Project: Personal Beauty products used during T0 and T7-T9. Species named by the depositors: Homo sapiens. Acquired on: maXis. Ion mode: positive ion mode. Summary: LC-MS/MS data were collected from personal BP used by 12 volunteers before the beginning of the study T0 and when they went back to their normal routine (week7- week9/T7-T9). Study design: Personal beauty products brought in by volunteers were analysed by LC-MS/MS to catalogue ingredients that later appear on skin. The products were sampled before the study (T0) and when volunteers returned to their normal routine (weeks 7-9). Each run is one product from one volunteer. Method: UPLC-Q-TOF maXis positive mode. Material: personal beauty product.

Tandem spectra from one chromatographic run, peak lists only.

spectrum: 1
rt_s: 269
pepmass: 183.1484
#MZ	Height
141.957	999
162.011	870
159.968	679
155.120	557
175.081	510
155.070	469
131.022	428
138.066	421
112.955	401
136.120	380
130.118	374
138.129	367
156.140	367
148.975	347
157.117	347
143.997	333
158.906	320
159.984	313

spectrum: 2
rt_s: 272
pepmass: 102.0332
#MZ	Height
88.022	999
79.056	342
97.027	288
89.021	266
79.016	174
89.117	65

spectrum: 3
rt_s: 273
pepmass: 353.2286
#MZ	Height
353.228	999
241.104	593
253.116	492
231.989	484
328.236	484
236.010	421
221.039	390
235.134	390
259.055	343
297.225	343
313.241	336
336.084	312
337.240	304
269.108	297
217.055	289
312.903	265
313.202	265
257.123	242

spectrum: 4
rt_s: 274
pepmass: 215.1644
#MZ	Height
215.163	999
109.115	443
157.018	413
194.107	383
197.148	371
151.154	335
95.082	305
179.151	305
137.017	293
157.082	293
172.954	287
127.135	281
151.935	275
97.103	269
87.077	263
193.042	257
199.049	215
135.116	203

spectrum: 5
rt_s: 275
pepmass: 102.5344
#MZ	Height
88.022	999
97.029	340
79.015	304
84.957	228
99.090	172

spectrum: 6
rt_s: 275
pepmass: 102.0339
#MZ	Height
79.022	999
97.029	851
88.022	829
84.961	624
96.036	545
97.076	431

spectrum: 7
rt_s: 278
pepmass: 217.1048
#MZ	Height
217.105	999
182.111	291
107.081	285
173.046	285
143.084	245
213.973	245
133.921	217
118.035	200
127.086	154
183.102	103
209.144	74

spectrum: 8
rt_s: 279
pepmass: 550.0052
#MZ	Height
526.993	999
507.447	374
527.996	363
465.139	357
245.083	346
396.090	340
456.875	340
465.203	340
492.957	318
519.004	312
545.948	301
530.782	296
331.942	285
531.510	279
115.956	273
227.940	262
527.498	257
188.929	251

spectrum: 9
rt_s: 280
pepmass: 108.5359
#MZ	Height
98.512	999
96.011	471
84.372	254
97.516	208
89.506	199
99.482	60
98.477	54

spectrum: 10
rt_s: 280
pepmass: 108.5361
#MZ	Height
98.511	999
97.515	476
96.007	398
89.816	208
97.992	143
89.698	131
105.444	131
88.601	48

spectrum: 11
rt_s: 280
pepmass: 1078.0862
#MZ	Height
157.084	999
1019.562	220
156.983	217
622.983	181
153.050	166
325.196	166
684.755	163
924.929	163
491.057	160
597.030	145
598.716	145
871.179	142
769.544	136
869.267	136
685.812	130
154.092	127
934.099	124
919.308	121

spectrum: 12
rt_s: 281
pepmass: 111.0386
#MZ	Height
87.004	999
82.018	953
88.023	859
79.020	848
99.013	801
88.080	790
100.030	685
96.011	639
109.034	593
97.025	465
99.980	209
101.026	209

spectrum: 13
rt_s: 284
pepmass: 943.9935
#MZ	Height
943.986	999
869.578	224
783.910	208
421.115	201
746.496	201
471.010	197
158.967	189
691.321	185
851.824	185
627.979	166
279.087	162
409.194	154
700.977	154
779.147	150
833.353	143
624.348	139
734.378	131
674.721	127

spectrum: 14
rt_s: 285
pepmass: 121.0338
#MZ	Height
88.021	999
79.018	292
87.985	283
97.028	274
87.931	219
100.074	146
81.872	119
102.030	119
82.041	114
102.008	100

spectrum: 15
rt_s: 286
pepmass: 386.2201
#MZ	Height
363.201	999
219.088	752
201.078	694
364.202	552
237.098	531
183.068	386
235.057	273
303.189	203
260.114	192
104.052	177
259.084	174
242.098	171
365.210	171
258.076	168
339.093	168
200.096	165
243.098	165
381.209	165

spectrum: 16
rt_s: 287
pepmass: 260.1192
#MZ	Height
183.067	999
201.081	938
242.114	714
213.017	663
236.064	632
103.006	561
237.098	500
219.092	489
133.064	418
237.131	367
183.805	255
241.943	245
237.857	194
178.882	61

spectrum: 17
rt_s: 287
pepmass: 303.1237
#MZ	Height
148.988	999
303.125	365
166.998	134
113.058	89
150.983	82
105.085	81
149.991	62
243.142	53
183.073	51
199.071	51
278.128	50
167.022	49
286.199	47
148.839	45
120.836	42
106.022	40
260.118	37
285.268	35

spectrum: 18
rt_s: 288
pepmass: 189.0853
#MZ	Height
189.083	999
179.017	223
104.052	205
131.936	191
149.942	191
171.108	170
147.134	159
89.107	156
167.943	110

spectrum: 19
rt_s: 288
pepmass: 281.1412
#MZ	Height
258.077	999
155.144	483
259.083	200
235.067	189
137.134	155
199.029	148
219.095	144
278.134	139
140.073	134
219.016	127
241.020	127
113.054	115
201.042	111
201.084	108
229.016	108
157.970	106
95.084	104
237.099	104

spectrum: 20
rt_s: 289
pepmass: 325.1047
#MZ	Height
325.105	999
289.213	228
95.014	225
219.092	214
157.112	203
170.999	200
239.055	200
262.074	182
231.136	164
258.083	157
309.211	157
156.167	143
307.302	143
285.271	132
264.888	111
295.215	111
225.253	107
97.095	75

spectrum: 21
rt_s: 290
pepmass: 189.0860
#MZ	Height
189.086	999
171.145	602
143.994	377
155.110	370
147.950	364
134.103	344
148.134	318
170.955	265
167.948	245
127.110	93

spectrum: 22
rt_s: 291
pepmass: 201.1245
#MZ	Height
161.132	999
105.066	356
201.125	352
143.120	245
162.011	242
162.139	238
148.977	228
160.988	220
119.085	199
191.110	188
85.093	185
183.070	178
115.977	174
91.053	167
80.947	160
197.001	156
134.910	139
156.139	124

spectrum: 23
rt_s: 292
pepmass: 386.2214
#MZ	Height
363.203	999
219.090	418
278.127	400
201.077	383
237.100	365
352.229	330
275.205	304
200.093	277
261.052	273
120.960	255
253.888	251
261.107	246
360.104	242
219.190	233
381.225	233
222.831	224
181.120	216
361.180	216

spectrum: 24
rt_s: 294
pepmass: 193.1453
#MZ	Height
83.072	999
129.043	512
152.107	463
84.078	447
140.038	430
176.056	414
82.063	366
137.059	357
138.127	349
169.979	341
133.970	333
176.975	333
181.074	284
191.108	154
138.064	130

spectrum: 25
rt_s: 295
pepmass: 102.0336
#MZ	Height
88.022	999
79.018	355
84.961	278
100.030	258
88.984	82

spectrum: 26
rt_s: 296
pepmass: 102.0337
#MZ	Height
88.023	999
79.016	906
97.029	519
89.019	511
83.047	457
90.031	434
91.024	426
100.028	155

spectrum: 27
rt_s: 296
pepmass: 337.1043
#MZ	Height
337.103	999
298.126	454
291.127	447
177.092	439
320.221	439
162.105	431
319.233	409
288.156	394
301.185	371
200.774	363
273.003	363
295.184	340
299.057	333
335.279	310
171.049	303
219.101	295
209.035	288
237.064	288

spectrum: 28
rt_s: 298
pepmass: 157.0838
#MZ	Height
157.084	999
157.045	229

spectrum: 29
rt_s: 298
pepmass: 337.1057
#MZ	Height
337.103	999
135.120	398
139.037	362
260.112	362
306.173	347
285.114	311
278.131	260
193.003	250
237.141	240
316.143	224
334.038	199
174.950	148
279.017	148
320.242	143
249.846	31

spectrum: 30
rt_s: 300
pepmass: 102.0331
#MZ	Height
88.021	999
100.032	814
79.016	765

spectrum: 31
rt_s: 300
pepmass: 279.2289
#MZ	Height
258.080	999
194.098	752
147.117	652
157.030	593
227.958	584
260.118	564
147.994	544
233.135	544
238.997	544
171.116	524
261.129	514
260.070	495
219.084	475
243.151	475
240.070	356
234.196	336
196.984	316
256.091	316

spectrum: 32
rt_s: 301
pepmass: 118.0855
#MZ	Height
118.086	999
99.048	108

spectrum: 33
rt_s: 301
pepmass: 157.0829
#MZ	Height
157.083	999
133.967	162
126.956	156
117.942	150

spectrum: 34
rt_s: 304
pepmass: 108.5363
#MZ	Height
105.009	999
90.946	931
96.007	762
87.051	152

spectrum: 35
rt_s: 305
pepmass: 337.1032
#MZ	Height
337.107	999
207.102	405
83.085	359
183.070	341
193.089	336
207.137	327
165.047	309
335.205	299
99.115	290
275.155	276
97.064	267
219.101	262
201.826	253
303.207	239
279.183	235
320.239	235
255.108	230
221.122	226

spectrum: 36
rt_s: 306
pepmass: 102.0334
#MZ	Height
88.024	999
97.028	805
79.018	480
84.955	101

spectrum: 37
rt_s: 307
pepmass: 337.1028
#MZ	Height
337.106	999
204.055	284
319.325	280
221.119	234
258.859	223
316.182	207
310.012	188
186.820	184
331.210	184
196.936	181
314.177	181
232.001	165
247.135	158
278.911	158
290.795	154
311.158	150
319.219	135
333.221	131

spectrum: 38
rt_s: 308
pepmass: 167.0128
#MZ	Height
124.085	999
143.999	610
165.093	610
142.932	601
151.010	548
148.018	504
97.024	460
144.998	460
148.931	424
151.103	389
120.980	380
102.967	362
162.011	256
112.858	248

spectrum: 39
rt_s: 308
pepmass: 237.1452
#MZ	Height
237.146	999
197.012	332
187.092	302
201.034	302
212.996	268
193.075	238
211.101	213
213.938	196
219.085	187
97.062	166
195.030	166
196.953	85
197.210	81
199.065	81
195.125	72

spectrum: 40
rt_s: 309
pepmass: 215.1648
#MZ	Height
169.161	999
197.156	880
198.160	255
84.085	248
134.103	248
151.118	226
109.101	219
181.104	212
179.141	194
130.057	190
170.165	190
185.101	176
157.023	169
93.069	162
162.136	111
173.965	108
199.051	83
194.914	72

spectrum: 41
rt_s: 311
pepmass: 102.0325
#MZ	Height
88.022	999
79.015	618
100.016	185
99.004	172
91.026	166
97.030	163
97.990	101
85.929	59
99.976	29

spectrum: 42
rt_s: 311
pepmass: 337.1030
#MZ	Height
337.102	999
335.224	230
151.100	170
175.921	158
288.859	129
153.128	120
234.932	116
301.130	114
257.237	107
321.243	107
211.118	105
119.039	94
292.907	87
319.275	87
221.983	85
225.080	80
331.963	33

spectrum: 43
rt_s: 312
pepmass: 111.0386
#MZ	Height
97.028	999
99.011	805
89.038	481
111.040	474
87.001	446
88.023	431
98.014	417
105.013	295
89.988	288
108.071	266
96.007	115
102.032	86

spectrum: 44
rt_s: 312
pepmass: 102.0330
#MZ	Height
88.022	999
79.017	666
97.027	605
89.023	587
84.959	447

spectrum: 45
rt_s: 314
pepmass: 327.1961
#MZ	Height
327.196	999
269.168	139
83.084	109
234.104	100
280.071	99
149.096	95
219.944	93
270.179	92
325.332	92
266.862	90
277.217	80
311.182	80
240.058	78
115.063	76
319.986	73
238.907	70
263.198	63
309.200	53

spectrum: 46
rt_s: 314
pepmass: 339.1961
#MZ	Height
339.198	999
337.236	341
318.165	261
337.096	251
107.087	247
127.110	207
140.073	207
195.038	203
323.231	174
121.024	164
296.261	149
287.195	142
275.195	134
161.001	127
283.137	113
334.275	105
219.089	98
303.106	76

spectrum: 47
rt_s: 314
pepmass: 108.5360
#MZ	Height
87.006	999
99.962	534

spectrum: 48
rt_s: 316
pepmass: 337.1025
#MZ	Height
275.201	999
211.913	972
184.985	848
206.185	794
231.172	753
319.293	711
296.200	698
335.144	698
273.210	684
267.938	670
333.167	657
220.794	629
234.932	629
335.211	629
231.063	602
301.119	493
335.181	452
263.967	438

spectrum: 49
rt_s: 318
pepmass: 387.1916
#MZ	Height
387.195	999
331.131	410
275.063	226
332.197	193
369.268	190
275.122	183
187.979	180
231.082	167
384.177	167
385.250	167
201.067	164
323.077	164
357.220	160
120.987	157
175.023	154
385.183	154
275.096	151
285.168	151

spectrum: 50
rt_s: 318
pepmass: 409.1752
#MZ	Height
409.175	999
217.076	557
359.218	516
360.255	442
367.189	442
258.073	401
387.184	385
387.023	377
233.065	360
290.903	344
393.259	344
405.103	336
397.235	328
303.983	270
340.882	262
363.200	229
243.796	49

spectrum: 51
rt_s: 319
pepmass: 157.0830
#MZ	Height
157.083	999
85.076	360
116.992	218
139.110	180

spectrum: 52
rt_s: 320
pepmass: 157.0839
#MZ	Height
157.085	999
133.965	434
130.089	392
90.973	309
119.928	297
132.048	208

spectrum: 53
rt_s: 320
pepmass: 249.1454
#MZ	Height
249.149	999
147.057	261
228.057	233
147.083	208
105.032	205
149.932	202
241.119	202
133.106	199
137.058	195
209.121	183
170.057	180
233.178	173
136.069	170
81.069	158
226.000	158
142.021	151
178.091	148
82.070	145

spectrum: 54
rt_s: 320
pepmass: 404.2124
#MZ	Height
278.131	999
287.115	956
184.072	869
337.112	854
250.091	840
243.067	753
318.935	753
341.246	753
346.159	724
319.862	709
343.088	709
307.919	652
387.191	652
295.089	637
364.182	608
289.133	579
382.200	579
319.102	507

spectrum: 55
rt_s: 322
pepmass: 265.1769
#MZ	Height
255.142	999
211.114	440
265.176	343
227.129	253
176.075	227
218.125	220
85.102	194
233.086	194
203.179	168
223.903	168
246.139	164
241.051	101
255.846	75
219.090	56
256.164	56
199.113	45

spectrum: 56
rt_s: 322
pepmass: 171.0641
#MZ	Height
160.075	999
133.060	702
151.118	627
171.062	520
98.014	512
107.028	438
151.070	438
166.014	405
144.063	371
126.960	339
160.003	272

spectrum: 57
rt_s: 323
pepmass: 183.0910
#MZ	Height
159.970	999
156.139	879
160.072	760
113.965	632
84.966	589
141.960	580
163.079	572
145.989	563
181.090	555
120.050	538
115.988	512
160.019	504
169.084	487
132.060	478
107.949	461
146.068	435
142.061	401
177.123	376

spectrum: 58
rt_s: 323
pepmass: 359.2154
#MZ	Height
255.145	999
256.143	435
337.109	310
153.128	278
199.110	274
227.125	239
84.955	235
359.216	235
169.073	227
257.135	223
327.138	219
247.138	215
162.987	208
337.240	192
341.668	188
315.218	184
319.086	180
192.018	172

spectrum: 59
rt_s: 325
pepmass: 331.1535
#MZ	Height
148.988	999
279.230	289
331.153	223
150.989	180
113.098	142
109.111	130
137.133	128
280.227	124
149.059	122
261.232	122
150.000	111
297.239	109
314.276	105
271.225	95
151.146	91
248.139	87
282.825	87
105.034	85

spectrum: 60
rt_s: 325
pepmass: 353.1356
#MZ	Height
353.137	999
125.099	207
235.133	176
184.177	160
264.077	157
351.210	136
183.173	133
310.173	133
169.086	123
287.192	114
307.106	114
149.113	102
207.074	102
318.253	102
349.863	77
223.041	52
152.956	49

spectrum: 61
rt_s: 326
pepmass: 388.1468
#MZ	Height
365.129	999
383.141	724
275.153	680
257.141	476
347.120	397
239.125	208
348.127	157
366.134	151
367.159	135
187.089	126
294.177	124
379.999	124
331.138	122
258.147	117
369.268	117
215.136	113
293.161	109
374.113	106

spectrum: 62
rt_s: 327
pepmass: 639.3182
#MZ	Height
331.154	999
148.988	515
332.158	104
333.148	53
95.086	42
334.158	38
329.183	35
619.053	34
297.244	34
123.114	32
199.158	32
195.135	32
332.203	30
150.981	29
168.990	29
349.194	29
166.996	28
149.986	27

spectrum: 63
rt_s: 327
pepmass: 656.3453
#MZ	Height
331.155	999
148.988	346
473.118	184
332.158	159
365.131	140
333.155	95
366.129	94
383.139	90
308.971	71
353.139	65
326.198	59
347.124	58
474.119	58
239.127	53
290.954	53
262.190	51
164.947	44
183.210	42

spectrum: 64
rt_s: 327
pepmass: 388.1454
#MZ	Height
365.131	999
383.141	561
257.141	526
239.130	517
275.152	466
148.989	230
348.114	230
384.140	208
276.155	201
297.251	201
256.144	168
258.139	164
349.124	146
219.107	133
366.146	128
277.187	126
137.129	124
293.163	124

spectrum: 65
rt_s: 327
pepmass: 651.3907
#MZ	Height
326.198	999
327.199	212
326.157	165
183.171	138
308.966	136
309.169	136
331.155	113
473.119	113
200.206	95
396.248	81
326.279	80
275.145	73
383.138	73
365.133	72
278.101	70
257.160	67
239.128	63
328.200	63

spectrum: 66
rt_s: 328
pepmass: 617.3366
#MZ	Height
183.174	999
184.177	150
309.170	146
95.085	111
109.099	85
291.158	82
185.179	52
111.114	36
99.119	35
83.084	34
165.161	33
182.057	33
310.182	32
115.109	32
81.068	30
96.085	30
365.120	28
97.105	27

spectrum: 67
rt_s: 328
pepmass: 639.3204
#MZ	Height
331.155	999
148.988	485
332.164	161
333.149	147
321.219	103
327.203	75
146.094	67
150.988	63
160.854	57
475.144	57
298.239	55
457.117	55
459.147	55
95.087	54
167.000	53
333.247	52
313.244	51
149.986	50

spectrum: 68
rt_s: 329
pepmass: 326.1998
#MZ	Height
183.172	999
219.192	500
184.178	473
201.183	438
202.186	393
95.088	336
144.030	327
183.205	292
320.029	270
310.128	265
200.200	261
193.152	252
109.099	234
155.189	225
97.099	203
239.969	199
127.005	181
282.806	155

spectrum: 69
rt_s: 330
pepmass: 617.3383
#MZ	Height
183.174	999
184.180	185
109.100	165
185.180	119
124.127	102
95.092	75
165.161	74
309.167	74
96.087	73
183.200	73
85.102	70
291.176	65
342.879	64
508.115	63
204.095	55
335.184	53
591.172	53
597.156	50

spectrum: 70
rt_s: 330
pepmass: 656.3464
#MZ	Height
331.155	999
148.988	508
332.158	318
473.116	173
275.150	160
183.175	157
383.147	143
257.139	133
491.133	119
253.014	115
384.127	108
308.960	105
365.131	102
348.122	100
352.774	100
481.038	100
221.140	96
366.143	96

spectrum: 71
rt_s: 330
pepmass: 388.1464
#MZ	Height
365.129	999
383.144	677
275.154	568
239.133	308
347.123	260
358.119	214
240.147	185
257.141	185
365.195	183
259.180	180
348.129	177
236.239	174
348.274	168
348.185	157
367.122	157
275.218	154
384.134	151
367.165	148

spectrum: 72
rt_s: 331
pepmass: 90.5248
#MZ	Height
88.021	999
79.018	459

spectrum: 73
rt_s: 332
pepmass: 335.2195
#MZ	Height
335.216	999
219.060	583
265.228	557
272.983	557
222.140	548
333.198	495
319.286	460
320.300	442
151.093	424
248.086	354
316.175	336
330.383	327
231.091	310
317.963	283
232.880	168
333.694	141
264.723	53
319.791	53

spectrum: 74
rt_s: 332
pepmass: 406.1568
#MZ	Height
365.132	999
401.151	495
239.133	471
347.125	434
367.122	415
366.169	318
365.173	313
388.080	280
343.155	271
293.128	257
240.132	252
365.200	247
401.350	243
331.127	233
383.216	233
399.119	233
276.152	229
388.194	224
